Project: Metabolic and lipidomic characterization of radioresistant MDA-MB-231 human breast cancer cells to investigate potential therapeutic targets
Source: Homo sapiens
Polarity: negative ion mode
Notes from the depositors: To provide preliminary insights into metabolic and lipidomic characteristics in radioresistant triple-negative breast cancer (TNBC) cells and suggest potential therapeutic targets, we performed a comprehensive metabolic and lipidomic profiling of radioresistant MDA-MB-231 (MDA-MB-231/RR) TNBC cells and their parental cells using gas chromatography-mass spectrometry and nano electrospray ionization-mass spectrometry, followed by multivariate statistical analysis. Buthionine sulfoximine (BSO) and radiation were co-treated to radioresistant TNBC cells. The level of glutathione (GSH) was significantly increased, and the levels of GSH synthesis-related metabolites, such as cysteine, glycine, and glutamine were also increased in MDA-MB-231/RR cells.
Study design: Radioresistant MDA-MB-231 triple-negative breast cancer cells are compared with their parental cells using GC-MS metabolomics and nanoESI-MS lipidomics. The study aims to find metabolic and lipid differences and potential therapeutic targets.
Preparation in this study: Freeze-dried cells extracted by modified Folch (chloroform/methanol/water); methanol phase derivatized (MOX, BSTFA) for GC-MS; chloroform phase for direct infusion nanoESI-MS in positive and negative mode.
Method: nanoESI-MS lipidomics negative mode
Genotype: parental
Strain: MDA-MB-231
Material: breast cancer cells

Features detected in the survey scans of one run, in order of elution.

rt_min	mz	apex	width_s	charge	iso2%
1.57	596.6	5.0e3	2	-	-
1.57	835.6	4.8e3	4	-	-
1.57	1039.1	3.5e3	11	-	-
1.57	819.4	2.8e3	5	-	-
1.57	757.0	2.7e3	4	-	-
1.57	1061.3	2.7e3	11	-	-
1.57	782.5	2.6e3	7	-	-
1.58	568.2	6.6e3	3	-	-
1.58	567.1	6.2e3	10	-	-
1.58	809.8	6.2e3	11	-	-
1.58	588.0	5.9e3	9	-	-
1.58	534.3	5.1e3	6	-	-
1.58	615.1	3.9e3	8	-	-
1.58	1086.5	2.7e3	9	-	-
1.58	1089.5	2.6e3	6	-	-
1.58	1084.6	2.6e3	2	-	-
1.58	756.1	2.6e3	3	-	-
1.58	590.2	5.3e3	1	-	-
1.58	790.4	4.6e3	4	-	-
1.58	1065.5	4.5e3	12	-	-
1.58	550.2	4.1e3	6	-	-
1.58	636.2	3.8e3	6	-	-
1.58	888.6	3.2e3	3	-	-
1.58	540.3	3.0e3	3	-	-
1.58	784.7	6.3e3	5	-	-
1.58	552.2	3.9e3	10	-	-
1.58	598.2	3.6e3	8	-	-
1.58	1040.9	3.5e3	4	-	-
1.58	549.1	3.0e3	4	-	-
1.58	622.2	2.9e3	6	-	-
1.58	1034.4	2.7e3	3	-	-
1.58	628.1	2.7e3	4	-	-
1.58	592.1	5.3e3	6	-	-
1.58	567.3	3.8e3	3	-	-
1.58	748.6	3.5e3	4	-	-
1.58	404.2	2.4e3	8	-	-
1.58	570.2	2.4e3	3	-	-
1.58	811.2	3.1e3	9	-	-
1.59	886.7	3.8e3	3	-	-
1.59	623.9	3.0e3	4	-	-
1.59	863.8	2.9e3	3	-	-
1.59	551.6	2.5e3	3	-	-
1.59	833.5	4.6e3	7	-	-
1.59	507.2	3.4e3	9	-	-
1.59	861.5	3.3e3	6	-	-
1.59	533.8	3.3e3	2	-	-
1.59	656.0	2.9e3	5	-	-
1.59	604.2	2.3e3	3	-	-
1.59	784.5	6.1e3	10	-	-
1.59	640.0	4.1e3	6	-	-
1.59	591.2	3.6e3	9	-	-
1.59	634.2	3.6e3	8	-	-
1.59	762.5	3.3e3	4	1	-
1.59	569.2	3.2e3	5	-	-
1.59	512.2	3.0e3	4	-	-
1.59	774.4	2.9e3	12	-	-
1.59	830.4	2.8e3	11	-	-
1.59	619.3	2.6e3	7	-	-
1.59	649.2	2.4e3	4	-	-
1.59	757.6	4.8e3	1	-	-
1.59	818.4	4.4e3	2	-	-
1.59	630.3	4.0e3	10	-	-
1.59	508.4	3.5e3	4	-	-
1.59	830.7	2.8e3	4	-	-
1.59	776.5	2.7e3	4	-	-
1.59	620.2	2.7e3	4	-	-
1.59	1089.3	2.6e3	9	-	-
1.59	746.6	2.5e3	4	-	-
1.59	1033.8	2.4e3	2	-	-
1.59	645.2	2.3e3	1	-	-
1.60	630.8	5.8e3	6	-	-
1.60	533.2	3.8e3	6	-	-
1.60	581.1	3.6e3	4	-	-
1.60	636.2	2.8e3	4	-	-
1.60	733.3	2.5e3	4	-	-
1.60	658.1	2.5e3	10	-	-
1.60	511.2	4.5e3	4	-	-
1.60	888.6	3.5e3	6	-	-
1.60	631.3	3.5e3	3	-	-
1.60	589.0	4.4e3	2	-	-
1.60	596.9	3.6e3	5	-	-
1.60	635.1	3.4e3	5	-	-
1.60	510.3	3.4e3	7	-	-
1.60	1066.5	4.9e3	4	-	-
1.60	757.5	4.7e3	2	-	-
1.60	1040.6	3.7e3	7	-	-
1.60	590.3	3.7e3	1	-	-
1.60	624.2	2.9e3	5	-	-
1.60	1054.9	2.6e3	1	-	-
1.60	748.8	2.5e3	2	-	-
1.61	538.2	6.6e3	16	-	-
1.61	508.7	4.6e3	2	-	-
1.61	1066.3	3.9e3	1	-	-
1.61	1037.7	3.4e3	3	-	-
1.61	601.1	3.0e3	12	-	-
1.61	1012.7	2.9e3	3	-	-
1.61	719.6	2.3e3	4	-	-
1.61	758.0	6.6e3	9	-	-
1.61	806.7	5.1e3	1	-	-
1.61	590.2	5.0e3	4	-	-
1.61	617.0	4.3e3	2	-	-
1.61	1087.9	2.9e3	12	-	-
1.61	638.2	2.8e3	7	-	-
1.61	811.6	2.6e3	3	-	-
1.61	646.2	2.5e3	6	-	-
1.61	844.4	2.5e3	6	-	-
1.61	647.7	2.3e3	2	-	-
1.61	835.6	5.5e3	5	-	-
1.61	886.5	4.4e3	2	-	-
1.61	835.4	4.1e3	2	-	-
1.61	533.1	3.3e3	7	-	-
1.61	581.5	2.8e3	1	-	-
1.61	732.3	2.7e3	11	-	-
1.61	765.4	2.3e3	1	-	-
1.61	535.8	5.3e3	1	-	-
1.61	747.5	5.0e3	6	-	-
1.61	642.3	3.8e3	6	-	-
1.61	590.7	3.2e3	3	-	-
1.61	649.0	3.1e3	6	-	-
1.61	889.5	2.5e3	11	-	-
1.61	774.5	2.4e3	6	-	-
1.61	782.0	2.3e3	13	-	-
1.61	781.6	2.3e3	3	-	-
1.62	606.6	6.6e3	4	-	-
1.62	630.9	5.5e3	4	-	-
1.62	537.9	4.6e3	3	-	-
1.62	633.0	4.5e3	9	-	-
1.62	576.2	4.2e3	7	-	-
1.62	1065.1	4.1e3	12	-	-
1.62	539.3	3.9e3	1	-	-
1.62	626.2	3.6e3	2	-	-
1.62	620.2	2.8e3	7	-	-
1.62	575.5	2.8e3	1	-	-
1.62	654.7	2.7e3	7	-	-
1.62	789.2	6.7e3	9	-	-
1.62	578.1	5.8e3	7	-	-
1.62	887.6	5.7e3	9	-	-
1.62	632.1	5.0e3	6	-	-
1.62	805.7	4.8e3	12	-	-
1.62	618.1	4.1e3	4	-	-
1.62	836.5	4.1e3	2	1	-
1.62	864.6	3.2e3	13	-	-
1.62	635.2	3.2e3	4	-	-
1.62	811.9	3.0e3	6	-	-
1.62	639.3	2.5e3	2	-	-
1.62	883.6	2.4e3	3	-	-
1.62	1080.4	2.3e3	1	1	-
1.62	615.6	6.1e3	6	-	-
1.62	592.2	5.7e3	7	-	-
1.62	831.8	5.1e3	18	-	-
1.62	614.0	4.9e3	13	-	-
1.62	640.1	4.5e3	10	-	-
1.62	833.7	3.9e3	1	1	-
1.62	1037.5	3.4e3	3	-	-
1.62	859.7	3.3e3	3	-	-
1.62	861.6	3.2e3	4	1	-
1.62	510.7	3.2e3	2	-	-
1.62	1039.1	2.9e3	1	-	-
1.62	791.4	2.8e3	9	-	-
1.62	1086.6	2.8e3	3	-	-
1.62	1090.3	2.7e3	4	-	-
1.62	639.0	2.5e3	12	-	-
1.62	655.2	2.4e3	8	-	-
1.62	809.7	5.9e3	12	-	-
1.62	606.2	4.3e3	3	-	-
1.62	748.6	3.8e3	4	-	-
1.62	1063.8	3.2e3	6	-	-
1.62	1088.6	2.8e3	5	-	-
1.62	804.8	2.7e3	4	-	-
1.62	1041.8	2.5e3	4	-	-
1.62	1034.9	2.5e3	6	-	-
1.62	1041.0	2.4e3	1	-	-
1.62	1086.6	2.3e3	3	-	-
1.62	583.5	6.6e3	1	-	-
1.62	640.1	5.0e3	7	-	-
1.62	831.5	4.7e3	7	-	-
1.62	805.9	4.6e3	19	-	-
1.62	631.2	4.3e3	2	-	-
1.62	1069.3	3.5e3	9	-	-
1.62	1062.4	3.2e3	3	1	-
1.62	1070.9	2.9e3	2	-	-
1.62	1082.7	2.7e3	2	1	-
1.62	1109.1	2.5e3	6	1	-
1.62	1059.4	2.4e3	8	1	-
1.62	1056.4	2.4e3	1	-	-
1.62	1059.6	2.3e3	2	1	-
1.62	1014.6	2.3e3	3	-	-
1.62	775.6	2.3e3	4	-	-
1.63	783.6	5.8e3	3	-	-
1.63	534.4	5.4e3	4	-	-
1.63	593.2	4.9e3	7	-	-
1.63	508.7	3.8e3	1	-	-
1.63	863.7	3.5e3	4	-	-
1.63	637.0	3.0e3	7	-	-
1.63	790.7	3.0e3	3	-	-
1.63	654.2	2.5e3	4	-	-
1.63	579.6	2.4e3	1	-	-
1.63	548.1	2.4e3	7	-	-
1.63	790.3	4.3e3	7	-	-
1.63	666.4	2.4e3	1	-	-
1.63	539.1	5.5e3	7	-	-
1.63	537.9	4.4e3	3	-	-
1.63	580.7	4.4e3	12	-	-
1.63	830.9	3.1e3	4	-	-
1.63	644.2	2.7e3	9	-	-
1.63	588.0	6.0e3	15	-	-
1.63	557.3	5.1e3	7	-	-
1.63	1038.8	4.0e3	4	-	-
1.63	648.2	3.0e3	11	-	-
1.63	548.7	2.8e3	4	-	-
1.63	621.1	2.6e3	5	-	-
1.63	601.1	2.4e3	7	-	-
1.63	1053.0	2.4e3	1	-	-
1.64	616.6	4.9e3	4	-	-
1.64	612.4	6.6e3	17	-	-
1.64	592.1	5.3e3	11	-	-
1.64	591.1	3.9e3	9	-	-
1.64	812.2	2.9e3	11	1	-
1.64	1036.4	2.8e3	3	-	-
1.64	627.2	2.3e3	5	-	-
1.64	567.0	5.3e3	8	-	-
1.64	580.3	4.5e3	7	-	-
1.64	510.8	3.8e3	1	-	-
1.64	811.0	3.2e3	2	-	-
1.64	1039.9	3.0e3	2	-	-
1.64	732.2	2.8e3	9	-	-
1.64	1089.7	2.6e3	10	-	-
1.64	618.6	2.4e3	3	-	-
1.64	643.1	2.3e3	4	-	-
1.64	789.7	3.5e3	1	-	-
1.64	507.3	3.0e3	4	-	-
1.64	484.2	2.7e3	6	-	-
1.64	1070.2	2.3e3	3	-	-
1.65	565.9	6.6e3	2	-	-
1.65	600.1	4.0e3	15	-	-
1.65	549.3	2.8e3	2	-	-
1.65	640.9	2.7e3	3	-	-
1.65	1037.2	2.7e3	4	-	-
1.65	762.7	2.5e3	4	-	-
1.65	1057.9	2.3e3	1	-	-
1.65	887.7	5.4e3	4	-	-
1.65	818.4	4.1e3	3	1	-
1.65	836.5	3.7e3	5	-	-
1.65	1039.6	3.5e3	13	-	-
1.65	776.6	3.1e3	3	-	-
1.65	1085.5	2.5e3	1	-	-
1.65	1041.0	2.4e3	2	1	-
1.65	623.2	2.3e3	8	-	-
1.65	804.4	3.1e3	4	-	-
1.65	1062.5	3.0e3	4	-	-
1.65	775.6	2.9e3	2	-	-
1.65	883.4	2.7e3	2	-	-
1.65	568.4	5.5e3	2	-	-
1.65	617.4	5.0e3	3	-	-
1.65	790.4	4.4e3	2	-	-
1.65	832.4	4.4e3	6	-	-
1.65	1037.0	4.3e3	2	-	-
1.65	747.6	4.1e3	7	-	-
1.65	569.2	3.6e3	6	-	-
1.65	833.9	3.5e3	1	-	-
1.65	748.5	3.3e3	5	-	-
1.65	1038.7	2.9e3	3	-	-
1.65	635.9	2.4e3	6	-	-
1.65	886.6	4.5e3	5	-	-
1.65	806.2	4.4e3	2	-	-
1.65	540.2	4.4e3	5	-	-
1.65	550.0	4.0e3	7	-	-
1.65	618.1	4.0e3	8	-	-
1.65	818.4	3.8e3	1	-	-
1.65	581.8	3.1e3	2	-	-
1.65	1040.7	2.9e3	5	1	-
1.65	883.6	2.7e3	2	-	-
1.66	589.0	5.0e3	15	-	-
1.66	783.7	4.1e3	2	-	-
1.66	580.0	3.7e3	5	-	-
1.66	510.8	3.7e3	3	-	-
1.66	718.6	3.4e3	7	-	-
1.66	792.4	2.5e3	10	1	-
1.66	1069.9	2.4e3	4	-	-
1.66	596.4	5.6e3	2	-	-
1.66	1065.6	3.8e3	3	-	-
1.66	578.9	3.4e3	10	-	-
1.66	604.9	2.3e3	4	-	-
1.66	628.3	2.3e3	1	-	-
1.66	616.8	5.0e3	4	-	-
1.66	540.3	3.3e3	3	-	-
1.66	1088.6	2.6e3	3	-	-
1.66	655.0	2.5e3	2	-	-
1.66	590.9	3.0e3	3	-	-
1.66	748.7	2.6e3	1	-	-
1.66	595.4	5.4e3	2	1	-
1.66	576.1	4.0e3	6	-	-
1.66	550.8	2.9e3	6	-	-
1.66	1012.4	2.6e3	3	-	-
1.66	837.5	2.5e3	4	1	-
1.66	508.4	2.4e3	1	-	-
1.66	1090.5	2.4e3	3	-	-
1.67	630.3	3.3e3	3	-	-
1.67	512.0	2.5e3	1	-	-
1.67	887.3	2.4e3	1	-	-
1.67	592.6	3.7e3	2	-	-
1.67	631.5	3.4e3	4	-	-
1.67	616.7	2.9e3	1	-	-
1.67	509.3	6.2e3	2	-	-
1.67	790.3	4.5e3	4	-	-
1.67	533.3	3.3e3	3	-	-
1.67	614.9	3.0e3	4	-	-
1.67	640.6	2.6e3	5	-	-
1.67	782.2	2.5e3	4	-	-
1.67	642.2	2.4e3	2	-	-
1.68	606.1	3.6e3	6	-	-
1.68	626.2	2.9e3	5	-	-
1.68	630.0	2.7e3	2	-	-
1.68	552.3	3.7e3	7	-	-
1.68	605.8	3.0e3	5	-	-
1.68	609.6	5.2e3	2	-	-
1.68	598.5	3.7e3	5	-	-
1.68	540.1	3.6e3	12	-	-
1.68	533.2	3.6e3	6	-	-
1.68	619.2	2.4e3	2	-	-
1.68	638.2	2.4e3	2	-	-
1.68	512.0	2.7e3	1	-	-
1.69	607.7	5.8e3	2	-	-
1.69	633.5	3.2e3	5	-	-
1.69	539.2	5.7e3	4	-	-
1.69	818.3	3.6e3	4	-	-
1.69	509.9	3.4e3	5	-	-
1.69	597.5	3.4e3	5	-	-
1.69	635.1	2.8e3	1	-	-
1.69	549.1	3.2e3	5	-	-
1.69	624.4	2.4e3	6	-	-
1.70	560.5	6.2e3	4	-	-
1.70	523.1	2.3e3	6	-	-
1.70	818.0	2.3e3	1	-	-
1.70	805.4	4.6e3	7	-	-
1.70	885.8	4.6e3	1	-	-
1.70	590.7	2.8e3	3	-	-
1.70	484.3	2.6e3	7	-	-
1.70	606.2	3.8e3	2	-	-
1.70	508.3	3.5e3	4	-	-
1.70	579.3	3.1e3	3	-	-
1.70	624.5	2.8e3	5	-	-
1.71	617.0	4.8e3	6	-	-
1.71	576.1	3.5e3	1	-	-
1.71	631.2	4.6e3	6	-	-
1.71	806.5	4.3e3	2	-	-
1.71	510.4	3.2e3	4	-	-
1.71	642.1	2.5e3	1	-	-
1.71	883.6	2.4e3	3	-	-
1.71	622.2	2.3e3	7	-	-
1.71	534.0	3.8e3	7	-	-
1.71	589.9	3.5e3	1	-	-
1.71	568.2	5.8e3	7	-	-
1.71	588.3	5.5e3	2	-	-
1.71	589.1	5.1e3	7	-	-
1.71	615.6	4.8e3	1	-	-
1.71	624.1	2.9e3	9	-	-
1.71	812.6	2.5e3	4	-	-
1.71	567.2	5.3e3	11	-	-
1.71	538.8	4.9e3	4	-	-
1.71	863.5	4.8e3	7	1	-
1.71	556.4	3.9e3	8	-	-
1.71	533.7	3.4e3	4	-	-
1.71	647.1	2.8e3	5	-	-
1.71	816.3	2.5e3	5	1	-
1.71	732.5	2.5e3	1	-	-
1.72	590.1	5.0e3	7	-	-
1.72	595.9	4.8e3	8	-	-
1.72	832.2	4.2e3	4	-	-
1.72	835.4	3.9e3	1	1	-
1.72	634.9	3.9e3	5	-	-
1.72	1038.3	3.6e3	3	-	-
1.72	551.8	3.5e3	4	-	-
1.72	804.4	3.3e3	4	-	-
1.72	512.2	2.7e3	8	-	-
1.72	577.5	2.5e3	1	-	-
1.72	813.8	2.4e3	11	-	-
1.72	750.6	2.4e3	12	-	-
1.72	639.1	2.3e3	1	-	-
1.72	1096.6	2.3e3	3	-	-
1.72	613.2	6.0e3	13	-	-
1.72	888.6	3.0e3	7	-	-
1.72	805.1	2.9e3	3	-	-
1.72	1070.1	2.6e3	3	-	-
1.72	758.1	6.4e3	6	-	-
1.72	810.1	6.0e3	5	-	-
1.72	863.6	5.1e3	5	1	-
1.72	833.7	4.5e3	5	-	-
1.72	748.6	3.3e3	5	1	-
1.72	604.3	2.6e3	4	-	-
1.72	805.9	4.6e3	4	-	-
1.72	1067.1	4.1e3	3	-	-
1.72	747.6	4.0e3	7	-	-
1.72	836.0	3.6e3	4	-	-
1.72	1062.1	3.6e3	2	-	-
1.72	639.4	2.8e3	4	-	-
1.72	862.6	2.7e3	3	-	-
1.72	620.2	2.6e3	3	-	-
1.72	666.2	2.5e3	4	-	-
1.72	1053.1	2.4e3	3	1	-
